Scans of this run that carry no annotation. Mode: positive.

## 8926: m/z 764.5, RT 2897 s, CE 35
> 729.3	14
> 623.5	7
> 585.5	100
> 567.4	17
> 335.3	5

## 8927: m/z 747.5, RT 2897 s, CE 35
> 729.4	62
> 711.4	31
> 693.3	13
> 675.5	11
> 669.3	11
> 651.5	6
> 619.4	6
> 585.5	100
> 583.5	7
> 405.2	5

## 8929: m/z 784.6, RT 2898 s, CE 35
> 643.1	36
> 601.9	32
> 522.3	67
> 520.3	37
> 504.2	100
> 502.7	75

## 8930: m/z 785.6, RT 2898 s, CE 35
> 645.5	30
> 525.3	24
> 523.4	33
> 522.4	45
> 520.2	56
> 505.4	61
> 504.6	100
> 503.2	22
> 502.3	97
> 389.1	20

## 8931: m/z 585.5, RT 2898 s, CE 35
> 567.4	100
> 515.4	8
> 511.4	22
> 493.4	55
> 487.4	9
> 475.4	30
> 461.3	9
> 337.3	7
> 335.1	7
> 327.3	6

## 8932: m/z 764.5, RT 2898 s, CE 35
> 747.0	4
> 729.2	14
> 623.5	15
> 585.3	100
> 567.4	25
> 475.2	5
> 335.4	5
> 333.4	5

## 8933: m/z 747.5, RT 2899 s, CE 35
> 729.2	31
> 711.3	18
> 693.5	21
> 675.4	7
> 669.4	13
> 651.3	8
> 585.4	100
> 583.5	9
> 335.2	5
> 307.4	5

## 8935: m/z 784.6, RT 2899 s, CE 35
> 642.9	31
> 621.8	6
> 601.2	22
> 522.4	10
> 520.5	65
> 504.5	100
> 502.4	39
> 469.1	19
> 445.3	13

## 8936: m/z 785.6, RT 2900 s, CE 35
> 610.8	10
> 536.1	20
> 522.2	12
> 520.4	100
> 505.4	52
> 504.5	94
> 502.4	57
> 500.3	20
> 443.6	24
> 269.2	13

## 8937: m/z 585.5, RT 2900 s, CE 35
> 567.4	100
> 549.3	7
> 529.4	7
> 511.4	24
> 501.4	8
> 493.4	47
> 487.3	9
> 475.3	18
> 461.3	9
> 309.2	6

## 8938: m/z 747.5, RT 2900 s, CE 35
> 729.5	38
> 728.7	5
> 711.5	23
> 693.5	11
> 675.5	5
> 669.1	11
> 651.5	8
> 627.4	8
> 585.4	100
> 307.1	8

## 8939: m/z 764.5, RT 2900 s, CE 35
> 729.3	6
> 623.4	12
> 585.4	100
> 567.5	20
> 515.3	4
> 335.4	7
> 307.3	4

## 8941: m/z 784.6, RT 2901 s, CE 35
> 643.5	20
> 601.6	5
> 522.2	58
> 520.3	31
> 504.3	100
> 502.3	96
> 446.1	29
> 335.0	14

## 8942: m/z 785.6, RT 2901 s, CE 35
> 644.2	34
> 601.5	23
> 553.2	16
> 523.2	56
> 522.3	41
> 520.3	58
> 505.4	26
> 504.4	100
> 503.2	20
> 502.4	84

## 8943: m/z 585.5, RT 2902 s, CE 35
> 567.4	100
> 549.3	9
> 529.4	9
> 515.4	9
> 511.3	22
> 501.4	10
> 493.3	54
> 487.3	7
> 475.4	21
> 309.3	8

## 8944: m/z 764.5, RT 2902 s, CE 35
> 729.3	11
> 623.4	12
> 585.4	100
> 567.4	13
> 493.5	5
> 335.3	7

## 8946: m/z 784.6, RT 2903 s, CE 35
> 601.5	15
> 553.2	19
> 522.3	22
> 520.4	20
> 504.5	100
> 387.6	15

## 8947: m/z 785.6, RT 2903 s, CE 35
> 643.7	44
> 601.6	27
> 600.9	48
> 522.1	88
> 520.3	33
> 504.3	100
> 503.3	55
> 502.4	87
> 475.7	38
> 445.8	42

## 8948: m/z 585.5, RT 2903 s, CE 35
> 567.4	100
> 549.5	8
> 529.4	8
> 515.4	10
> 511.5	24
> 493.4	52
> 487.4	9
> 475.4	23
> 461.3	9
> 309.3	7

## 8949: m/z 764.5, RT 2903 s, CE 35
> 729.4	8
> 623.4	10
> 585.4	100
> 567.5	18
> 335.4	5

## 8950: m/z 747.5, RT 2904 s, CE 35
> 729.3	42
> 711.4	17
> 693.4	19
> 675.2	5
> 651.6	9
> 606.6	6
> 585.4	100
> 583.4	11
> 567.5	5
> 389.5	5

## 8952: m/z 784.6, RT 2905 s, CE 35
> 716.0	13
> 520.2	100
> 504.4	90
> 502.7	36
> 501.9	85

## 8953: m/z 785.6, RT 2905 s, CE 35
> 602.4	10
> 601.7	8
> 525.2	13
> 522.4	28
> 521.5	15
> 520.2	100
> 505.5	54
> 504.5	51
> 503.2	22
> 502.3	53

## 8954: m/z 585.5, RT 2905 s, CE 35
> 567.4	100
> 549.5	10
> 529.4	12
> 515.4	9
> 511.4	33
> 501.3	11
> 493.5	66
> 475.4	28
> 461.4	7
> 335.3	8

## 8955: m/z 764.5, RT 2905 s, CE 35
> 729.2	6
> 623.3	13
> 585.5	100
> 567.4	21
> 335.4	5

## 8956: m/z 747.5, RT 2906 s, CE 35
> 729.4	45
> 711.4	16
> 693.4	25
> 669.3	10
> 627.4	13
> 606.6	7
> 585.5	100
> 583.4	14
> 567.5	10
> 351.0	7

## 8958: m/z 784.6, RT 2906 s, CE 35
> 643.6	9
> 601.7	32
> 522.3	25
> 504.4	100
> 502.5	14

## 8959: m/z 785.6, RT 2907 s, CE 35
> 764.3	36
> 644.7	25
> 601.7	48
> 523.7	32
> 522.4	40
> 520.5	64
> 507.1	46
> 504.3	100
> 502.6	49
> 469.0	35

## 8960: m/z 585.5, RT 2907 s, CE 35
> 567.4	100
> 549.4	8
> 529.3	6
> 515.4	11
> 511.4	17
> 501.5	8
> 493.3	54
> 487.4	7
> 475.4	16
> 461.3	6

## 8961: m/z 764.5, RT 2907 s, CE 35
> 729.2	11
> 623.5	12
> 585.4	100
> 567.5	14
> 515.4	5
> 335.4	5

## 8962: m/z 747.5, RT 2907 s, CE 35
> 729.4	32
> 711.4	18
> 693.4	22
> 675.3	10
> 669.3	9
> 606.4	6
> 585.4	100
> 583.5	7
> 433.2	6
> 307.4	9

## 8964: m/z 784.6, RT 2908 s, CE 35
> 644.6	8
> 522.2	61
> 520.4	50
> 504.4	96
> 502.3	100
> 454.0	19

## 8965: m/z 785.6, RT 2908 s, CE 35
> 602.4	75
> 542.4	45
> 522.3	97
> 521.4	44
> 520.5	100
> 505.5	93
> 504.4	77
> 502.4	56
> 416.1	55
> 289.0	51

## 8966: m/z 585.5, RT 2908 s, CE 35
> 567.5	100
> 529.5	8
> 515.4	7
> 511.4	23
> 501.4	7
> 493.3	51
> 487.3	7
> 475.4	19
> 473.4	7
> 381.4	7

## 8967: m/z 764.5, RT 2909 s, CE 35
> 729.7	7
> 728.9	7
> 623.4	18
> 595.4	5
> 585.4	100
> 567.5	14
> 335.3	9

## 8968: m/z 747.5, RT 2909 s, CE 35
> 729.5	22
> 728.8	16
> 711.3	18
> 693.4	12
> 669.4	8
> 606.4	10
> 585.5	100
> 583.4	7
> 469.2	4
> 423.2	6

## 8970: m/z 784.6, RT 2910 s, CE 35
> 601.6	40
> 520.5	6
> 504.5	18
> 502.5	100

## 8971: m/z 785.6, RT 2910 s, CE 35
> 644.6	100
> 601.6	24
> 524.8	19
> 521.3	59
> 520.3	29
> 505.2	26
> 504.3	74
> 503.4	53
> 476.8	83
> 307.5	18

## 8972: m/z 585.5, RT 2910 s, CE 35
> 567.4	100
> 549.4	8
> 529.4	11
> 515.4	8
> 511.3	23
> 501.4	10
> 493.4	52
> 487.4	8
> 475.4	29
> 337.3	7

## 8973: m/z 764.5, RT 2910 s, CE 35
> 729.4	10
> 623.5	12
> 585.4	100
> 567.3	16
> 335.2	5

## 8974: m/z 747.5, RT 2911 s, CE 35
> 729.4	51
> 728.7	6
> 711.5	23
> 693.4	18
> 675.6	9
> 669.3	8
> 651.3	5
> 606.5	6
> 585.5	100
> 415.2	7

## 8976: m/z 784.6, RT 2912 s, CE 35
> 643.6	51
> 601.7	37
> 522.4	75
> 520.5	68
> 504.3	59
> 502.5	100
> 454.2	7
> 443.0	6
> 362.2	6

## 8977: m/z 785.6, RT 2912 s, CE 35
> 654.4	11
> 645.8	11
> 602.4	9
> 601.5	18
> 553.1	13
> 522.0	41
> 520.6	46
> 504.3	57
> 503.4	21
> 502.4	100

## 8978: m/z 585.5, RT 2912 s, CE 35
> 567.4	100
> 549.5	11
> 529.4	8
> 511.4	20
> 501.4	7
> 493.4	53
> 475.3	25
> 461.4	10
> 395.4	7
> 337.3	7

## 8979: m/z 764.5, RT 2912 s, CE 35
> 729.2	8
> 623.4	10
> 585.4	100
> 567.4	11
> 335.4	7
> 307.2	5

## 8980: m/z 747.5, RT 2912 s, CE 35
> 729.4	48
> 711.5	27
> 693.3	11
> 675.5	7
> 669.2	8
> 627.3	8
> 606.4	11
> 593.4	5
> 585.5	100
> 583.4	11

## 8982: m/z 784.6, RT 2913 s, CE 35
> 601.2	24
> 522.3	100
> 520.3	79
> 504.4	49
> 502.5	78
> 469.5	5
> 310.6	11

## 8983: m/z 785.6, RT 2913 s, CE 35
> 601.4	12
> 522.4	24
> 521.3	6
> 520.3	59
> 505.3	20
> 504.4	100
> 503.3	7
> 502.3	46
> 444.3	10
> 335.0	12

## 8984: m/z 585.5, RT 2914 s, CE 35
> 567.4	100
> 549.4	8
> 511.4	17
> 501.3	8
> 493.4	37
> 475.5	15
> 461.3	8
> 447.4	10
> 395.3	7
> 309.3	8

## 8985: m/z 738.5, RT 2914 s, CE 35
> 597.4	100

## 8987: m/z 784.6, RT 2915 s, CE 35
> 763.7	16
> 522.2	8
> 520.5	59
> 504.8	28
> 504.2	17
> 502.5	100

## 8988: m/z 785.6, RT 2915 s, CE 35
> 643.8	18
> 526.1	9
> 523.2	12
> 522.4	16
> 520.3	47
> 505.2	21
> 504.5	100
> 503.3	36
> 502.4	58
> 345.8	18

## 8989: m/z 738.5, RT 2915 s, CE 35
> 597.4	100

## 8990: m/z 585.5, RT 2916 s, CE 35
> 567.5	100
> 529.4	7
> 511.4	24
> 501.4	8
> 493.4	53
> 475.4	18
> 473.2	6
> 461.3	8
> 447.4	6
> 309.2	6

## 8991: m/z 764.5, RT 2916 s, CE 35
> 728.9	6
> 623.2	10
> 595.4	6
> 585.4	100
> 567.4	11
> 335.3	9
> 307.3	5

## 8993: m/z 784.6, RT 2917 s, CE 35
> 643.4	10
> 601.4	7
> 522.3	45
> 520.1	12
> 504.4	100
> 502.4	71

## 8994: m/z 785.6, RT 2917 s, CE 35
> 644.5	26
> 602.5	12
> 523.2	14
> 522.3	18
> 520.3	26
> 504.8	50
> 503.4	49
> 502.3	100
> 345.3	13
> 302.0	15

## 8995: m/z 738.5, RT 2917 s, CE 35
> 597.4	100

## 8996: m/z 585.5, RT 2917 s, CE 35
> 567.4	100
> 549.4	7
> 529.3	7
> 511.5	25
> 501.4	10
> 493.4	53
> 487.4	10
> 475.4	20
> 461.4	8
> 395.4	8

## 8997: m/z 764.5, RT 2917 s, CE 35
> 729.1	9
> 623.4	18
> 595.4	5
> 585.5	100
> 567.5	15
> 335.3	9
> 307.2	6

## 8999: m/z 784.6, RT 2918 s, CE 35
> 645.9	18
> 643.5	20
> 522.5	52
> 520.2	29
> 504.5	100
> 502.6	79
> 443.6	14
> 319.1	11

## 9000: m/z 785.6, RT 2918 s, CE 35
> 643.3	42
> 523.4	24
> 522.5	22
> 521.7	34
> 520.5	82
> 519.8	27
> 505.5	33
> 504.4	70
> 503.4	28
> 502.5	100

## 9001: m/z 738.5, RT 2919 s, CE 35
> 597.4	100

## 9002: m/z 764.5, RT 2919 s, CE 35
> 728.9	9
> 623.5	14
> 585.5	100
> 567.3	10
> 493.5	5
> 335.3	9

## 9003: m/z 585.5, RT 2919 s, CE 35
> 567.4	100
> 529.5	6
> 515.4	7
> 511.4	22
> 501.3	9
> 493.3	43
> 487.4	7
> 475.4	24
> 461.3	6
> 355.5	6

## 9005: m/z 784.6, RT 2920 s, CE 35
> 522.1	20
> 520.3	100
> 504.3	30
> 502.4	22

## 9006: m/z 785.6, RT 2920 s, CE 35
> 767.4	44
> 646.5	60
> 645.4	71
> 643.8	91
> 520.1	83
> 504.2	88
> 503.3	88
> 502.2	100
> 415.3	39
> 345.7	44

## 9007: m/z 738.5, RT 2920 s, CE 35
> 597.4	100

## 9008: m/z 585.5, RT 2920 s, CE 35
> 567.4	100
> 549.4	11
> 529.5	9
> 511.5	26
> 501.3	8
> 493.3	64
> 487.4	8
> 475.4	27
> 473.3	11
> 461.4	8

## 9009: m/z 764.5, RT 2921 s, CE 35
> 747.3	5
> 729.0	11
> 623.4	26
> 595.2	11
> 585.4	100
> 567.5	14
> 504.5	7
> 493.5	5
> 475.5	6
> 335.2	9

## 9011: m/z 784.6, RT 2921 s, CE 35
> 703.2	67
> 522.3	75
> 520.5	65
> 504.3	100
> 502.5	51
> 469.3	71
> 443.5	21
> 387.4	54
> 314.1	38
> 281.2	62

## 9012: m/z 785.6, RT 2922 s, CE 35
> 645.8	18
> 644.0	22
> 601.5	27
> 522.5	43
> 520.2	41
> 506.0	12
> 505.4	40
> 504.4	57
> 503.3	25
> 502.4	100

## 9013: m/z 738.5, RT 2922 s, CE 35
> 597.4	100

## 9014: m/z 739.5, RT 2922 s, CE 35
> 598.5	100
> 597.5	47

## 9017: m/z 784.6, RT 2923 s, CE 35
> 643.2	9
> 601.4	83
> 522.3	100
> 520.3	19
> 504.9	8
> 504.3	90
> 502.4	61
> 445.7	7
> 364.8	31
> 335.0	15

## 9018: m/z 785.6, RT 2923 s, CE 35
> 645.3	23
> 601.6	7
> 570.4	13
> 522.4	10
> 520.3	62
> 505.5	15
> 504.4	7
> 503.4	34
> 502.3	100
> 501.2	8

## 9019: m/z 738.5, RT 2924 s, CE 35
> 597.3	100

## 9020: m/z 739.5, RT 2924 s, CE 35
> 598.4	100
> 597.5	25

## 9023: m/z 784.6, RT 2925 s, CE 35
> 601.5	11
> 590.4	10
> 522.3	96
> 520.4	87
> 504.4	100
> 502.4	57
> 451.1	29

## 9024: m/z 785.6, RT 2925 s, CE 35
> 766.5	34
> 553.4	28
> 525.0	29
> 522.3	100
> 520.3	47
> 505.3	22
> 504.4	85
> 503.1	70
> 502.3	93
> 477.6	40

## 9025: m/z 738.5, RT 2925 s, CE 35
> 597.5	100

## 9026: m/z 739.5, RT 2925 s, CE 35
> 598.4	100
> 597.6	28

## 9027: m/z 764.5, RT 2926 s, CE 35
> 747.1	5
> 746.3	8
> 729.4	8
> 728.0	7
> 623.4	40
> 595.3	9
> 585.5	100
> 567.4	6
> 493.3	9
> 307.2	11

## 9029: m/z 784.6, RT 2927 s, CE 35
> 643.5	23
> 601.6	16
> 522.3	100
> 520.2	73
> 504.3	85
> 502.4	70
> 500.2	6

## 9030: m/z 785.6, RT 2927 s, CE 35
> 645.9	65
> 558.8	87
> 553.4	53
> 525.1	85
> 523.3	84
> 520.1	75
> 505.9	98
> 504.4	96
> 503.3	100
> 502.4	74

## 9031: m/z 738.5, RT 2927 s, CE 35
> 597.4	100

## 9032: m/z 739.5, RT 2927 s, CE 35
> 598.4	100
> 597.4	88

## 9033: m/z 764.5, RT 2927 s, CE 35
> 746.7	9
> 729.2	8
> 623.5	22
> 595.5	10
> 585.5	100
> 567.3	14
> 335.3	10
> 323.6	8
> 309.3	6
> 283.4	6

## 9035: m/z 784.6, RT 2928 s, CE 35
> 642.8	25
> 601.7	21
> 594.9	6
> 522.5	40
> 520.4	64
> 504.2	59
> 502.2	100
> 446.0	23

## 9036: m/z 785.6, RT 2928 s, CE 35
> 525.2	25
> 523.2	27
> 522.3	20
> 521.2	20
> 520.5	36
> 504.4	100
> 503.5	33
> 502.2	72
> 470.4	17
> 469.1	23

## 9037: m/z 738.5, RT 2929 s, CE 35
> 597.4	100

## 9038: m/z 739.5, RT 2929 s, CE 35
> 598.4	100
> 597.5	33

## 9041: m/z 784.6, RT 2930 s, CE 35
> 701.5	14
> 614.2	13
> 572.5	21
> 522.4	77
> 520.4	42
> 504.1	10
> 502.3	100
> 359.1	10

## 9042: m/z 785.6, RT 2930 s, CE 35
> 644.2	100
> 522.5	15
> 505.4	36
> 504.4	63
> 503.4	15
> 502.4	84
> 497.4	16
> 484.3	15
> 413.2	17
> 349.4	21

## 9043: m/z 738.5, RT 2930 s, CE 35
> 597.3	100

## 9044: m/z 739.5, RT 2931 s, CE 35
> 598.5	100
> 597.7	31

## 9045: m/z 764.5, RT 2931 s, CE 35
> 747.2	13
> 745.8	18
> 729.3	10
> 728.2	7
> 623.4	44
> 585.5	100
> 567.5	33
> 504.3	10
> 385.4	8
> 335.4	8

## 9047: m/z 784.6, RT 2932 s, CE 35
> 601.6	42
> 522.3	19
> 520.4	43
> 504.5	26
> 502.3	100

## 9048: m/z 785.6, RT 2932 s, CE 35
> 654.2	19
> 535.4	23
> 521.5	24
> 520.8	24
> 520.1	43
> 506.0	23
> 504.3	100
> 502.3	82
> 469.2	46
> 359.3	18

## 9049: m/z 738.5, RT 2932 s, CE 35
> 597.4	100

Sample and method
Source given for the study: Spinacia oleracea
MS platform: LTQ-FT (Thermo Fisher Scientific)
Sample: cultivar: Kanaji; tissue: leaf; organism: Spinacia oleracea
Dataset: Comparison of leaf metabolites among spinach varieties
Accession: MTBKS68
